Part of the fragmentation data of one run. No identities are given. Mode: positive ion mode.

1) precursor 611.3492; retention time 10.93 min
(89.060 16)
(132.098 15)
(312.167 17)
(313.181 81)
(314.181 33)
(316.188 19)
(498.291 15)
(553.386 100)
(554.391 49)
(555.376 19)

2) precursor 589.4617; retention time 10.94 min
(93.063 13)
(117.092 11)
(136.092 10)
(177.027 12)
(222.955 10)
(331.255 12)
(365.176 10)
(408.259 10)
(565.379 11)
(587.549 100)

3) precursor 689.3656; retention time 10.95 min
(313.180 85)
(344.106 15)
(394.752 14)
(553.389 100)
(553.507 15)
(554.387 38)
(556.401 15)
(686.447 17)
(686.772 16)
(687.474 21)

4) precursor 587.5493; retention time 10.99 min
(175.132 7)
(186.121 8)
(199.128 7)
(231.156 9)
(269.252 7)
(344.792 8)
(380.739 8)
(548.351 7)
(582.903 7)
(587.551 100)

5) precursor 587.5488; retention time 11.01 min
(90.981 6)
(101.112 6)
(140.072 6)
(175.033 9)
(176.066 7)
(216.932 7)
(292.213 6)
(389.245 6)
(482.309 6)
(587.550 100)

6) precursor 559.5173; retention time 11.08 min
(90.980 6)
(158.962 8)
(184.894 6)
(360.726 6)
(371.302 6)
(436.241 7)
(458.277 6)
(556.404 7)
(557.435 7)
(559.518 100)

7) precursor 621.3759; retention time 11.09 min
(281.196 13)
(313.180 67)
(355.066 17)
(437.001 13)
(553.387 40)
(554.391 21)
(555.402 15)
(619.368 100)
(619.444 27)
(621.371 16)

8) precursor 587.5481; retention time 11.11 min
(134.014 7)
(135.012 7)
(184.889 11)
(188.023 7)
(274.930 7)
(300.297 7)
(337.002 7)
(474.905 8)
(573.003 7)
(587.546 100)

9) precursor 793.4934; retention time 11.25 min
(89.060 19)
(162.053 19)
(216.923 26)
(235.163 19)
(304.973 20)
(350.217 20)
(351.960 24)
(495.272 19)
(723.511 19)
(793.492 100)

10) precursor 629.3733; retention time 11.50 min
(120.984 4)
(129.054 5)
(158.966 10)
(175.025 5)
(176.067 13)
(243.937 5)
(258.921 4)
(452.440 5)
(585.396 6)
(629.373 100)

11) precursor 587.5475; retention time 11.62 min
(135.015 6)
(216.929 6)
(281.966 6)
(378.225 6)
(400.877 6)
(565.382 6)
(565.879 10)
(570.433 6)
(585.482 8)
(587.547 100)

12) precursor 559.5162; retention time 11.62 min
(90.983 15)
(122.942 12)
(311.082 11)
(429.313 13)
(442.060 16)
(457.282 15)
(487.368 11)
(516.334 12)
(538.830 14)
(559.516 100)

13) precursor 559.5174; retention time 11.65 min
(132.981 9)
(134.016 10)
(135.006 11)
(143.021 9)
(162.049 9)
(176.065 12)
(319.095 9)
(457.288 12)
(515.321 13)
(559.520 100)

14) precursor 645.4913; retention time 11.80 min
(135.001 7)
(162.997 7)
(218.933 7)
(270.240 7)
(306.279 8)
(327.955 7)
(358.979 9)
(581.279 9)
(608.417 100)
(609.424 8)

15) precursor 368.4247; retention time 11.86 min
(120.986 11)
(142.119 12)
(162.052 11)
(176.071 14)
(184.888 12)
(253.024 14)
(322.310 12)
(324.325 40)
(325.326 16)
(368.425 100)

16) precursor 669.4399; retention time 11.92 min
(84.060 12)
(115.076 12)
(226.948 15)
(311.294 15)
(362.907 13)
(422.899 12)
(541.519 13)
(647.420 16)
(667.115 17)
(669.437 100)

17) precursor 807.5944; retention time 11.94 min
(87.044 12)
(107.962 13)
(115.076 14)
(131.035 14)
(514.263 14)
(523.317 15)
(525.349 15)
(526.354 14)
(805.515 15)
(807.597 100)

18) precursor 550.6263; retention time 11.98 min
(80.947 11)
(119.086 13)
(216.923 17)
(226.951 16)
(290.296 15)
(314.976 11)
(366.975 12)
(451.096 15)
(466.347 11)
(550.627 100)

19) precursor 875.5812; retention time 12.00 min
(233.170 11)
(242.289 12)
(338.783 11)
(437.200 11)
(711.772 10)
(807.598 100)
(807.710 11)
(808.599 40)
(809.597 19)
(873.625 11)

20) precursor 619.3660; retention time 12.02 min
(135.004 16)
(193.040 14)
(270.277 14)
(359.025 18)
(458.298 16)
(471.003 16)
(515.310 14)
(617.471 14)
(617.534 14)
(619.366 100)

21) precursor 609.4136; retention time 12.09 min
(87.042 15)
(117.093 14)
(135.006 23)
(221.191 13)
(281.295 15)
(283.268 15)
(311.337 13)
(336.065 15)
(463.285 12)
(609.413 100)

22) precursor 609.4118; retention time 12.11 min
(57.978 10)
(135.003 16)
(176.061 9)
(282.279 9)
(283.265 10)
(295.883 8)
(441.231 10)
(488.126 10)
(564.993 8)
(609.411 100)

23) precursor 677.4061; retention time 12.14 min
(87.048 16)
(135.000 23)
(216.922 17)
(283.169 15)
(339.199 16)
(358.230 16)
(551.323 16)
(624.383 15)
(675.434 35)
(677.408 100)

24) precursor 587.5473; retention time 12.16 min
(59.917 11)
(80.949 11)
(87.101 13)
(133.086 12)
(135.006 18)
(177.064 11)
(226.950 13)
(499.138 12)
(565.373 15)
(587.545 100)

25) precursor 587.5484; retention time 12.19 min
(121.010 7)
(140.067 8)
(176.068 7)
(184.889 7)
(226.954 7)
(245.184 7)
(314.923 7)
(459.323 21)
(538.461 7)
(587.547 100)

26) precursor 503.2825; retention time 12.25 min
(134.019 13)
(139.071 12)
(158.966 14)
(176.069 24)
(371.168 12)
(437.229 15)
(448.251 13)
(457.277 30)
(501.229 14)
(503.284 100)

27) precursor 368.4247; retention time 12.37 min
(95.083 10)
(124.111 10)
(125.148 10)
(135.004 9)
(176.071 14)
(286.171 8)
(324.326 47)
(325.328 16)
(366.362 7)
(368.421 100)

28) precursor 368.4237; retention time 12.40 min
(117.112 7)
(162.052 7)
(162.998 8)
(184.978 10)
(234.115 8)
(285.140 7)
(310.129 9)
(324.324 24)
(349.276 7)
(368.423 100)

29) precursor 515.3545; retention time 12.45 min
(102.093 18)
(158.963 29)
(175.033 23)
(176.065 24)
(184.981 17)
(254.992 17)
(256.259 31)
(512.496 24)
(513.414 17)
(515.352 100)

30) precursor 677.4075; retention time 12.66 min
(148.030 19)
(149.019 19)
(176.061 17)
(222.880 16)
(429.221 15)
(476.327 15)
(482.508 15)
(495.278 15)
(537.321 15)
(677.403 100)

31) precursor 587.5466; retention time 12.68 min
(90.975 11)
(135.001 19)
(162.047 18)
(191.012 10)
(226.951 20)
(237.121 10)
(312.834 11)
(460.347 11)
(521.152 11)
(587.544 100)

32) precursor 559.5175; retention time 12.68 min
(90.973 28)
(135.001 21)
(144.079 22)
(162.053 25)
(176.076 18)
(226.950 30)
(288.939 18)
(513.331 16)
(515.322 17)
(559.520 100)

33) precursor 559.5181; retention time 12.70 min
(90.975 27)
(132.986 23)
(244.787 24)
(298.057 24)
(339.238 26)
(485.192 25)
(515.317 29)
(536.371 24)
(557.453 24)
(559.517 100)

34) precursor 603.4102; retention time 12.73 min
(156.945 18)
(252.241 11)
(419.184 12)
(516.841 12)
(524.407 14)
(537.396 100)
(538.398 35)
(539.393 22)
(540.388 18)
(603.407 42)

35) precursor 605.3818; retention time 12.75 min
(87.044 17)
(117.093 13)
(287.194 17)
(351.217 17)
(415.868 13)
(537.390 100)
(538.395 60)
(539.408 20)
(563.214 16)
(603.406 70)

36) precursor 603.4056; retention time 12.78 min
(101.095 15)
(189.110 12)
(537.393 100)
(538.336 11)
(538.399 10)
(538.454 10)
(539.402 12)
(558.535 10)
(559.395 12)
(603.409 38)

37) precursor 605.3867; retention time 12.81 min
(196.999 9)
(199.055 8)
(215.126 11)
(257.197 9)
(301.940 8)
(456.067 7)
(537.393 100)
(538.400 21)
(540.391 16)
(603.405 52)

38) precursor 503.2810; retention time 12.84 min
(160.119 9)
(367.176 11)
(399.226 9)
(400.240 9)
(411.270 10)
(437.249 10)
(457.278 21)
(463.311 9)
(501.378 12)
(503.281 100)

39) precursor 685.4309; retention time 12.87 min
(157.119 11)
(175.033 13)
(249.130 11)
(347.976 12)
(557.440 11)
(682.560 11)
(683.069 15)
(683.450 17)
(683.586 14)
(685.440 100)

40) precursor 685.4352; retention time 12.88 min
(192.030 4)
(369.790 5)
(497.273 4)
(515.363 4)
(607.454 4)
(608.395 4)
(609.411 4)
(635.672 4)
(667.347 6)
(685.435 100)

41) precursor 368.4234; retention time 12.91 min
(92.057 13)
(184.886 11)
(265.215 14)
(274.898 14)
(283.809 12)
(307.150 11)
(320.386 11)
(324.327 90)
(363.146 14)
(368.424 100)

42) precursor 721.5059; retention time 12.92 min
(146.092 8)
(203.057 9)
(218.918 9)
(381.200 10)
(385.747 9)
(523.223 9)
(607.376 16)
(607.410 13)
(663.449 12)
(685.438 100)

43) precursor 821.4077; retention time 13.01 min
(140.960 6)
(158.152 6)
(159.156 6)
(200.133 7)
(237.264 6)
(400.223 6)
(685.430 100)
(686.437 39)
(687.438 19)
(687.485 7)

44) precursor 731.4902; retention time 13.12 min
(226.950 18)
(252.910 6)
(685.434 12)
(686.437 100)
(687.441 98)
(687.530 6)
(687.623 5)
(688.441 35)
(689.451 7)
(727.971 9)

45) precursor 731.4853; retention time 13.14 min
(90.975 9)
(200.956 13)
(226.954 22)
(320.867 8)
(444.068 8)
(607.399 8)
(685.439 9)
(686.437 100)
(687.438 87)
(688.437 23)

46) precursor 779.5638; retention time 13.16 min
(111.093 16)
(118.086 24)
(135.002 23)
(287.184 14)
(362.922 14)
(497.372 15)
(523.332 16)
(555.884 14)
(607.395 19)
(779.560 100)

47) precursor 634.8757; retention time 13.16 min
(90.976 15)
(109.101 12)
(158.962 18)
(226.953 100)
(297.901 11)
(362.925 13)
(496.441 16)
(552.286 13)
(631.402 15)
(632.414 18)

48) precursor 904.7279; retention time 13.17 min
(226.948 25)
(242.284 100)
(247.162 20)
(362.930 20)
(420.303 11)
(607.395 19)
(663.367 11)
(663.453 39)
(664.444 17)
(779.560 12)

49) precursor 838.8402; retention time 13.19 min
(90.975 27)
(135.005 23)
(158.963 18)
(200.119 20)
(226.952 100)
(362.926 44)
(430.912 50)
(447.906 18)
(498.902 24)
(634.871 26)

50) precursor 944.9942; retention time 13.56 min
(296.982 59)
(704.777 100)
(711.814 93)
(741.348 88)
(753.947 61)
(772.504 62)
(776.676 61)
(896.362 67)
(918.513 65)
(944.996 66)

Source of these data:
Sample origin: Veillonella atypica
Mass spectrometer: maXis
Preparation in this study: Bacterial colonies grown on Todd Hewitt Agar, extracted and analysed by LC-MS on a maXis instrument.
This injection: medium: Todd Hewitt Agar
Title: ref Bacteria Firmicutes Negativicutes Veillonellales Veillonellaceae Veillonella atypica RAQ012.mzXML
